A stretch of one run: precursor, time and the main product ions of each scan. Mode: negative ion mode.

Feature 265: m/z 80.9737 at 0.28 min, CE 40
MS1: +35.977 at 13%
|m/z|相対強度 (%)|
|:---|:---|
|56.835|100|

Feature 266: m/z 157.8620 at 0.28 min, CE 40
|m/z|相対強度 (%)|
|:---|:---|
|70.998|10|
|86.993|19|
|102.988|35|
|114.987|18|
|125.873|10|
|127.869|4|
|130.983|100|
|131.984|7|
|157.862|15|

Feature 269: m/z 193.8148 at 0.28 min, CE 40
|m/z|相対強度 (%)|
|:---|:---|
|158.846|10|
|160.841|100|

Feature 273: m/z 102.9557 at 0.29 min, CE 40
|m/z|相対強度 (%)|
|:---|:---|
|79.271|97|
|86.293|100|

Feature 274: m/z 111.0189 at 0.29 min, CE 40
|m/z|相対強度 (%)|
|:---|:---|
|59.983|14|
|68.995|18|
|84.024|15|
|111.019|100|

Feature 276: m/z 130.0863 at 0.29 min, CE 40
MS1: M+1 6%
|m/z|相対強度 (%)|
|:---|:---|
|59.001|9|
|69.926|9|
|102.987|43|
|108.887|11|
|130.087|100|

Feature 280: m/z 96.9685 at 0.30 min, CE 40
|m/z|相対強度 (%)|
|:---|:---|
|78.958|100|
|79.956|34|

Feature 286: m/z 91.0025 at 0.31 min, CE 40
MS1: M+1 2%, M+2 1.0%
|m/z|相対強度 (%)|
|:---|:---|
|58.155|92|
|59.183|100|

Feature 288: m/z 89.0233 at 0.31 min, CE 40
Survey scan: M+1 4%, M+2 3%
|m/z|相対強度 (%)|
|:---|:---|
|71.013|2|
|87.008|1|
|89.023|100|

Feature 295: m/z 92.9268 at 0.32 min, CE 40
|m/z|相対強度 (%)|
|:---|:---|
|92.927|100|

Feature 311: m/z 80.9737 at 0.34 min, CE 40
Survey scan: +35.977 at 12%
|m/z|相対強度 (%)|
|:---|:---|
|70.523|100|

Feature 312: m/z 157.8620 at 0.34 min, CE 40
|m/z|相対強度 (%)|
|:---|:---|
|70.998|10|
|86.993|19|
|102.988|31|
|114.988|20|
|122.893|4|
|125.872|10|
|127.869|4|
|130.983|100|
|131.984|7|
|157.862|13|

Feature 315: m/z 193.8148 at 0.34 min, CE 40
|m/z|相対強度 (%)|
|:---|:---|
|158.846|10|
|160.841|100|

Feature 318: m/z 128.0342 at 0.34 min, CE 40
|m/z|相対強度 (%)|
|:---|:---|
|56.998|14|
|96.892|13|
|128.034|100|

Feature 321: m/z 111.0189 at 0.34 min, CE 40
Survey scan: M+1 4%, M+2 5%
|m/z|相対強度 (%)|
|:---|:---|
|52.884|16|
|111.019|100|

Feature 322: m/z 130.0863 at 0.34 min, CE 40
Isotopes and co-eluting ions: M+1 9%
|m/z|相対強度 (%)|
|:---|:---|
|67.164|11|
|78.542|11|
|102.987|37|
|130.086|100|

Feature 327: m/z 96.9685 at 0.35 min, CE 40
|m/z|相対強度 (%)|
|:---|:---|
|78.958|100|
|79.956|40|

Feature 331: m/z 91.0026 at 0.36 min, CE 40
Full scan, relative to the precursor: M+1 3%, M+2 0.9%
|m/z|相対強度 (%)|
|:---|:---|
|68.547|73|
|80.164|100|

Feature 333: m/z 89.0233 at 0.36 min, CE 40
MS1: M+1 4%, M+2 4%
|m/z|相対強度 (%)|
|:---|:---|
|60.468|1|
|71.013|2|
|87.008|2|
|89.023|100|

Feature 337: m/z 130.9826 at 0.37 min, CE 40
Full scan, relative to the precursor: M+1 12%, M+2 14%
|m/z|相対強度 (%)|
|:---|:---|
|102.988|100|
|115.918|59|
|125.049|28|

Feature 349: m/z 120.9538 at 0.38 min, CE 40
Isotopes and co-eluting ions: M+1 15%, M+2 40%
|m/z|相対強度 (%)|
|:---|:---|
|76.964|18|
|92.958|100|
|94.028|23|
|94.956|43|
|120.954|19|

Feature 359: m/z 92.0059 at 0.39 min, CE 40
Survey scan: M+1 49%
|m/z|相対強度 (%)|
|:---|:---|
|50.851|98|
|52.774|96|
|67.454|100|

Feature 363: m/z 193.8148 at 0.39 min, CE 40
|m/z|相対強度 (%)|
|:---|:---|
|158.846|10|
|160.841|100|
|193.815|4|

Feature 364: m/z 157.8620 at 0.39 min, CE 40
|m/z|相対強度 (%)|
|:---|:---|
|70.998|11|
|86.993|19|
|102.988|31|
|114.988|19|
|130.983|100|
|131.984|7|
|157.862|4|

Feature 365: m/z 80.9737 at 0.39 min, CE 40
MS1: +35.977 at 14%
|m/z|相対強度 (%)|
|:---|:---|
|52.162|100|

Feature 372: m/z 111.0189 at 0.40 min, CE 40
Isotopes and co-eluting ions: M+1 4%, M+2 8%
|m/z|相対強度 (%)|
|:---|:---|
|81.886|19|
|95.384|17|
|111.019|100|

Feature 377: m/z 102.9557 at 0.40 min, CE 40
|m/z|相対強度 (%)|
|:---|:---|
|72.143|22|
|74.992|100|

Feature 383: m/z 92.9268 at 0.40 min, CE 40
|m/z|相対強度 (%)|
|:---|:---|
|53.004|15|
|79.403|15|
|92.927|100|

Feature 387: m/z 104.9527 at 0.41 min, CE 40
|m/z|相対強度 (%)|
|:---|:---|
|53.082|73|
|69.038|84|
|76.988|100|
|80.068|74|
|80.079|79|
|80.093|68|
|92.960|73|

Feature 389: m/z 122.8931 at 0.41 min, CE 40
|m/z|相対強度 (%)|
|:---|:---|
|50.454|40|
|75.621|35|
|94.029|56|
|94.955|100|

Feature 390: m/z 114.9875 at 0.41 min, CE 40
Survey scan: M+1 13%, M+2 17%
|m/z|相対強度 (%)|
|:---|:---|
|70.997|4|
|86.993|7|
|99.925|100|
|102.988|20|

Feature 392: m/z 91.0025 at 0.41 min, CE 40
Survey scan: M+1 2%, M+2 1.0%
|m/z|相対強度 (%)|
|:---|:---|
|83.661|100|

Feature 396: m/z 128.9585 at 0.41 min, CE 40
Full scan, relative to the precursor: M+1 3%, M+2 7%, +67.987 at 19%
|m/z|相対強度 (%)|
|:---|:---|
|61.987|46|
|69.013|7|
|86.993|11|
|102.988|100|

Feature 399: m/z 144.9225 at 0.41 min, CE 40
|m/z|相対強度 (%)|
|:---|:---|
|93.607|100|

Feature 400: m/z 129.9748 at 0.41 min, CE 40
|m/z|相対強度 (%)|
|:---|:---|
|61.987|21|
|86.993|15|
|102.987|100|
|103.988|9|

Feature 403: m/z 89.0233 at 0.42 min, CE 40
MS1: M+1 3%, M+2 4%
|m/z|相対強度 (%)|
|:---|:---|
|52.146|1|
|70.248|1|
|71.012|2|
|87.007|3|
|89.023|100|

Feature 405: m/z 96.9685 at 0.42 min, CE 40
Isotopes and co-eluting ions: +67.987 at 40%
|m/z|相対強度 (%)|
|:---|:---|
|78.958|100|
|96.969|20|

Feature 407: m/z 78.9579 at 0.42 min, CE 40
|m/z|相対強度 (%)|
|:---|:---|
|78.936|1|
|78.958|100|
|78.980|1|

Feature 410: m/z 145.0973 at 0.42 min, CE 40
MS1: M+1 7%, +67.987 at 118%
|m/z|相対強度 (%)|
|:---|:---|
|78.957|4|
|109.144|2|
|145.097|100|

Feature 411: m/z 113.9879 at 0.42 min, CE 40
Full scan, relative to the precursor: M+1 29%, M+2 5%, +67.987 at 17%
|m/z|相対強度 (%)|
|:---|:---|
|62.261|51|
|67.243|52|
|83.996|54|
|99.923|50|
|102.988|100|
|106.382|47|

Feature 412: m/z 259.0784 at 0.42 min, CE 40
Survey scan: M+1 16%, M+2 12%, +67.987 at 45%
|m/z|相対強度 (%)|
|:---|:---|
|78.958|100|
|96.969|19|
|102.957|4|
|145.097|5|
|157.994|5|
|176.910|9|
|231.084|6|
|259.080|13|

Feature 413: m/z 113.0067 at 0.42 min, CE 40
|m/z|相対強度 (%)|
|:---|:---|
|57.783|17|
|58.526|15|
|69.760|14|
|80.151|17|
|84.990|100|
|104.423|14|

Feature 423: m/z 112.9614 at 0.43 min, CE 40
|m/z|相対強度 (%)|
|:---|:---|
|84.989|100|

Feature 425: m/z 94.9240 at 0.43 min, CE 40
|m/z|相対強度 (%)|
|:---|:---|
|78.958|100|

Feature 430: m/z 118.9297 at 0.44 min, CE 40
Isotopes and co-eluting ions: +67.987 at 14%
|m/z|相対強度 (%)|
|:---|:---|
|61.987|86|
|83.633|60|
|92.958|100|

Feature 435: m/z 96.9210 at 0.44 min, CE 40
|m/z|相対強度 (%)|
|:---|:---|
|78.958|100|

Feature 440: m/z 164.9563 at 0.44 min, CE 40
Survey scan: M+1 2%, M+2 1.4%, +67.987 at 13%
|m/z|相対強度 (%)|
|:---|:---|
|78.958|36|
|96.969|100|

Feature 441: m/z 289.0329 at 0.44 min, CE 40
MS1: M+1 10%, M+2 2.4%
|m/z|相対強度 (%)|
|:---|:---|
|78.958|37|
|92.927|15|
|94.924|35|
|96.921|6|
|96.968|100|
|138.979|4|
|154.929|6|
|199.001|10|
|289.032|23|

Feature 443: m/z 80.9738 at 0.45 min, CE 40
|m/z|相対強度 (%)|
|:---|:---|
|80.962|100|
|81.045|12|

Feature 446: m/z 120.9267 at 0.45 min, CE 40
|m/z|相対強度 (%)|
|:---|:---|
|55.337|54|
|77.766|49|
|78.958|100|
|94.029|67|

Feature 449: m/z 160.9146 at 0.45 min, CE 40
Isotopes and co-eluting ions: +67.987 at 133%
|m/z|相対強度 (%)|
|:---|:---|
|72.008|8|
|74.024|13|
|92.927|19|
|94.924|9|
|104.034|100|
|131.045|6|

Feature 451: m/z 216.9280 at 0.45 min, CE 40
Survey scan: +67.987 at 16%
|m/z|相対強度 (%)|
|:---|:---|
|78.958|80|
|92.927|24|
|96.921|5|
|96.969|100|
|168.042|32|
|198.917|16|

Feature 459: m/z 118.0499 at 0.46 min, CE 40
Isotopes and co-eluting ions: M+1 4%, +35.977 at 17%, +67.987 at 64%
|m/z|相対強度 (%)|
|:---|:---|
|61.987|5|
|72.008|57|
|74.024|100|
|118.050|31|

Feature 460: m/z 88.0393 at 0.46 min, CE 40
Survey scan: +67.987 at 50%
|m/z|相対強度 (%)|
|:---|:---|
|51.949|2|
|71.012|3|
|88.039|100|

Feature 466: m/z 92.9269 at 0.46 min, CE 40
|m/z|相対強度 (%)|
|:---|:---|
|92.927|100|
|92.948|2|
|92.953|1|
|93.045|7|

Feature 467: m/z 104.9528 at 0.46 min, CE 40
|m/z|相対強度 (%)|
|:---|:---|
|72.008|80|
|73.011|41|
|74.024|100|
|75.027|78|

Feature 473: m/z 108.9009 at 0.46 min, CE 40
|m/z|相対強度 (%)|
|:---|:---|
|78.958|64|
|80.037|9|
|81.045|9|
|108.901|100|

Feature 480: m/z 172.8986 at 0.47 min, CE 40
|m/z|相対強度 (%)|
|:---|:---|
|131.082|100|

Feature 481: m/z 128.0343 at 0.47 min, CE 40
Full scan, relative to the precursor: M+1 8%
|m/z|相対強度 (%)|
|:---|:---|
|54.968|1|
|82.029|2|
|85.028|2|
|128.034|100|

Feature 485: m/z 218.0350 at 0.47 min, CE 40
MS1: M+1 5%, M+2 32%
|m/z|相対強度 (%)|
|:---|:---|
|78.958|97|
|128.034|4|
|145.061|6|
|146.044|13|
|168.042|100|

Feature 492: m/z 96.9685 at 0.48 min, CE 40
|m/z|相対強度 (%)|
|:---|:---|
|78.958|100|
|96.969|21|

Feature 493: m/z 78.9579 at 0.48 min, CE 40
|m/z|相対強度 (%)|
|:---|:---|
|78.958|100|
|78.979|1|

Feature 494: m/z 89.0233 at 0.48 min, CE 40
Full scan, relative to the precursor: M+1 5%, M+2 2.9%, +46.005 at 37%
|m/z|相対強度 (%)|
|:---|:---|
|87.008|2|
|89.023|100|

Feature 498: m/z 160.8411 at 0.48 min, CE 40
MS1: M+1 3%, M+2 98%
|m/z|相対強度 (%)|
|:---|:---|
|72.008|1|
|74.023|7|
|78.958|1|
|87.055|4|
|92.927|1|
|104.034|7|
|131.045|19|
|132.046|1|
|160.841|100|

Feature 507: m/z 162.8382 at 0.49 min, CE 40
|m/z|相対強度 (%)|
|:---|:---|
|74.023|1|
|75.007|1|
|78.958|3|
|94.924|1|
|96.969|8|
|104.034|4|
|162.838|100|

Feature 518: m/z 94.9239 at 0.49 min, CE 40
|m/z|相対強度 (%)|
|:---|:---|
|78.958|100|
|94.924|5|

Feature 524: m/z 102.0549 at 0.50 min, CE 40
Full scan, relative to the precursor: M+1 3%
|m/z|相対強度 (%)|
|:---|:---|
|72.008|44|
|74.024|87|
|74.961|5|
|102.055|100|

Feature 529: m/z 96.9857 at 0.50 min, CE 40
|m/z|相対強度 (%)|
|:---|:---|
|78.958|100|

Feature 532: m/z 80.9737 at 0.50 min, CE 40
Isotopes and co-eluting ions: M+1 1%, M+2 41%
|m/z|相対強度 (%)|
|:---|:---|
|50.023|100|
|50.920|99|

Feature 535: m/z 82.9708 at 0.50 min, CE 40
|m/z|相対強度 (%)|
|:---|:---|
|58.902|100|

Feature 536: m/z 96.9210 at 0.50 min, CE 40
|m/z|相対強度 (%)|
|:---|:---|
|78.958|100|

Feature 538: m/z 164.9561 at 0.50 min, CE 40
|m/z|相対強度 (%)|
|:---|:---|
|78.958|36|
|92.927|11|
|96.969|100|
|131.045|7|

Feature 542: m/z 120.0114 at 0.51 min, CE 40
|m/z|相対強度 (%)|
|:---|:---|
|61.987|100|
|74.578|16|
|75.454|20|

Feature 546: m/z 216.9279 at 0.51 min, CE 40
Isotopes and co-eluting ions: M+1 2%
|m/z|相対強度 (%)|
|:---|:---|
|78.958|76|
|88.039|7|
|96.921|4|
|96.969|100|
|131.044|4|
|168.042|32|
|198.918|15|

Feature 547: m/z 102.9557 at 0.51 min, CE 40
|m/z|相対強度 (%)|
|:---|:---|
|72.008|56|
|72.992|10|
|74.024|100|
|75.007|8|

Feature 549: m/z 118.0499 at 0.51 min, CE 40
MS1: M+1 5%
|m/z|相対強度 (%)|
|:---|:---|
|61.987|21|
|72.008|56|
|74.024|100|
|100.924|8|
|118.050|39|

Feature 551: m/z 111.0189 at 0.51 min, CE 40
|m/z|相対強度 (%)|
|:---|:---|
|78.958|22|
|95.024|5|
|111.019|100|

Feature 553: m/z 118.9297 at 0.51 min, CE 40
|m/z|相対強度 (%)|
|:---|:---|
|51.834|25|
|61.987|100|

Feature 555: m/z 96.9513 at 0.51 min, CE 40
|m/z|相対強度 (%)|
|:---|:---|
|78.958|100|

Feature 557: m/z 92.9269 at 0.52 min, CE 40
|m/z|相対強度 (%)|
|:---|:---|
|80.922|1|
|92.927|100|

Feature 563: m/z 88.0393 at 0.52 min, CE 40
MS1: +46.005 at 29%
|m/z|相対強度 (%)|
|:---|:---|
|62.485|3|
|66.535|3|
|71.013|6|
|88.039|100|

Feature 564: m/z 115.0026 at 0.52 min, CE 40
|m/z|相対強度 (%)|
|:---|:---|
|71.012|47|
|73.027|8|
|74.023|20|
|99.925|100|

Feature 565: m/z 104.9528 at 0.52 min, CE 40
|m/z|相対強度 (%)|
|:---|:---|
|59.013|50|
|72.992|100|
|74.023|40|
|75.008|89|
|80.092|33|

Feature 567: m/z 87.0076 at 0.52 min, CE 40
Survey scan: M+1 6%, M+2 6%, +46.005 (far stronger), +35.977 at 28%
|m/z|相対強度 (%)|
|:---|:---|
|71.013|30|
|80.155|14|
|80.169|13|
|87.008|100|

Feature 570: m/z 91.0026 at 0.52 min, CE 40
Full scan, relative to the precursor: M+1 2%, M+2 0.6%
|m/z|相対強度 (%)|
|:---|:---|
|65.014|100|
|80.075|60|
|88.848|60|

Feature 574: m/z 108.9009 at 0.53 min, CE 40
|m/z|相対強度 (%)|
|:---|:---|
|66.033|16|
|78.958|49|
|82.029|64|
|108.901|100|

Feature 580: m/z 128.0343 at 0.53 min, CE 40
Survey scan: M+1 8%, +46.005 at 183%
|m/z|相対強度 (%)|
|:---|:---|
|58.028|2|
|88.039|7|
|95.892|2|
|128.034|100|

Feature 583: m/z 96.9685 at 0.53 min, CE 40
|m/z|相対強度 (%)|
|:---|:---|
|78.958|100|
|96.969|21|

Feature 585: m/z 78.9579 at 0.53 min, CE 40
|m/z|相対強度 (%)|
|:---|:---|
|78.937|1|
|78.958|100|
|78.980|1|

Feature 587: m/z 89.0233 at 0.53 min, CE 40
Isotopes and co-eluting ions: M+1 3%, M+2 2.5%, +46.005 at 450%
|m/z|相対強度 (%)|
|:---|:---|
|55.674|1|
|71.013|3|
|87.008|2|
|89.023|100|

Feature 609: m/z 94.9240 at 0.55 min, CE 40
|m/z|相対強度 (%)|
|:---|:---|
|78.958|100|
|94.924|5|

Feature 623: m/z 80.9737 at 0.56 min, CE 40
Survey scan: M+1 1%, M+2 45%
|m/z|相対強度 (%)|
|:---|:---|
|62.918|100|

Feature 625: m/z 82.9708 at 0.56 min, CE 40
|m/z|相対強度 (%)|
|:---|:---|
|62.119|76|
|65.445|100|

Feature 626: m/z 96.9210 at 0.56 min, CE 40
|m/z|相対強度 (%)|
|:---|:---|
|78.958|100|

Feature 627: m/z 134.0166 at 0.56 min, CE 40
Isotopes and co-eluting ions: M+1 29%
|m/z|相対強度 (%)|
|:---|:---|
|92.024|100|
|116.006|4|

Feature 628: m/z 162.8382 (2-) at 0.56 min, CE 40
|m/z|相対強度 (%)|
|:---|:---|
|78.957|7|
|89.023|18|
|94.924|2|
|96.969|27|
|104.034|10|
|105.019|2|
|128.034|7|
|147.044|2|
|162.838|100|
|164.835|23|

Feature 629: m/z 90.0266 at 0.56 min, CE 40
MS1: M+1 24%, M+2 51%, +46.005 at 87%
|m/z|相対強度 (%)|
|:---|:---|
|65.013|7|
|67.850|3|
|76.773|3|
|90.027|100|

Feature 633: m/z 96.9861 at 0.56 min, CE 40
|m/z|相対強度 (%)|
|:---|:---|
|78.958|100|

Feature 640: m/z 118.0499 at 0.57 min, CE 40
|m/z|相対強度 (%)|
|:---|:---|
|61.987|13|
|72.008|45|
|74.024|100|
|100.925|6|
|118.050|35|

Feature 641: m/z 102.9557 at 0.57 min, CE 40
|m/z|相対強度 (%)|
|:---|:---|
|72.008|61|
|74.024|100|

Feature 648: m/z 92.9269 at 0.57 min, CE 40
|m/z|相対強度 (%)|
|:---|:---|
|92.024|1|
|92.927|100|
|93.045|1|

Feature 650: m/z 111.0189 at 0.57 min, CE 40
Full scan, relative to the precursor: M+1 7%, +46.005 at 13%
|m/z|相対強度 (%)|
|:---|:---|
|70.029|4|
|72.965|2|
|78.958|17|
|111.019|100|

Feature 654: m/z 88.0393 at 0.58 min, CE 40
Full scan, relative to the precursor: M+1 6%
|m/z|相対強度 (%)|
|:---|:---|
|71.013|100|
|72.992|7|
|88.039|75|

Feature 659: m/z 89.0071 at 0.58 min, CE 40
|m/z|相対強度 (%)|
|:---|:---|
|71.013|100|
|87.008|84|

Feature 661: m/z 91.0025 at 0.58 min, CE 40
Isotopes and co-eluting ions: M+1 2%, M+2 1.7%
|m/z|相対強度 (%)|
|:---|:---|
|65.013|100|
|89.013|55|

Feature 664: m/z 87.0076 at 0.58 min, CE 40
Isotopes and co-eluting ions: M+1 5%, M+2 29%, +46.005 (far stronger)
|m/z|相対強度 (%)|
|:---|:---|
|71.013|97|
|72.992|10|
|87.008|100|

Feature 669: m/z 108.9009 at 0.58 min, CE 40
|m/z|相対強度 (%)|
|:---|:---|
|66.034|14|
|78.958|100|
|82.029|50|
|108.901|71|

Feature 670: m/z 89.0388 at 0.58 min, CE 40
|m/z|相対強度 (%)|
|:---|:---|
|71.013|100|
|87.008|83|

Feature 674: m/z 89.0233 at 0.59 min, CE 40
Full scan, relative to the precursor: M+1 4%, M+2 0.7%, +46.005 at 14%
|m/z|相対強度 (%)|
|:---|:---|
|71.013|3|
|87.008|2|
|89.023|100|

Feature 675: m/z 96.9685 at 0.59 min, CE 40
|m/z|相対強度 (%)|
|:---|:---|
|78.958|100|
|96.969|19|

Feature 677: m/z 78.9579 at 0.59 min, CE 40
|m/z|相対強度 (%)|
|:---|:---|
|78.958|100|
|78.979|1|

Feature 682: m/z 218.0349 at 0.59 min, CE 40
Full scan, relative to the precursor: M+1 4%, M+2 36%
|m/z|相対強度 (%)|
|:---|:---|
|78.958|99|
|96.969|8|
|98.973|6|
|122.985|4|
|128.035|6|
|146.045|5|
|168.042|100|
|169.046|5|
|212.049|7|

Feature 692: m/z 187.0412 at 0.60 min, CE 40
|m/z|相対強度 (%)|
|:---|:---|
|78.958|23|
|96.968|75|
|101.071|4|
|115.020|60|
|128.034|5|
|131.045|4|
|151.025|8|
|187.041|100|

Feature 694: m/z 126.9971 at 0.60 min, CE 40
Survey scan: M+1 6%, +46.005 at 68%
|m/z|相対強度 (%)|
|:---|:---|
|55.420|42|
|82.029|100|

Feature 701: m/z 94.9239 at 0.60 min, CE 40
|m/z|相対強度 (%)|
|:---|:---|
|78.958|100|

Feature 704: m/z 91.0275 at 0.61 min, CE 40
|m/z|相対強度 (%)|
|:---|:---|
|59.273|3|
|65.013|9|
|91.028|100|

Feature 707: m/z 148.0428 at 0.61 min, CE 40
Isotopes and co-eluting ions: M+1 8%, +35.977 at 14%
|m/z|相対強度 (%)|
|:---|:---|
|89.023|100|
|90.027|13|

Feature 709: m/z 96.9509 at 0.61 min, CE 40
|m/z|相対強度 (%)|
|:---|:---|
|78.958|100|

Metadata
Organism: Homo sapiens
Acquired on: Thermo Q Exactive HF-X Orbitrap
Preparation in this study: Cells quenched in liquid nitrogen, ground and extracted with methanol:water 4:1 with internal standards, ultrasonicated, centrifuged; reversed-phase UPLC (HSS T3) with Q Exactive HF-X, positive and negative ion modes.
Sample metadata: method: negative ion mode; material: gastric cancer cells; strain: SNU-668 Erastin-resistant; genotype: non-targeting control shRNA; treatment: Control
Study: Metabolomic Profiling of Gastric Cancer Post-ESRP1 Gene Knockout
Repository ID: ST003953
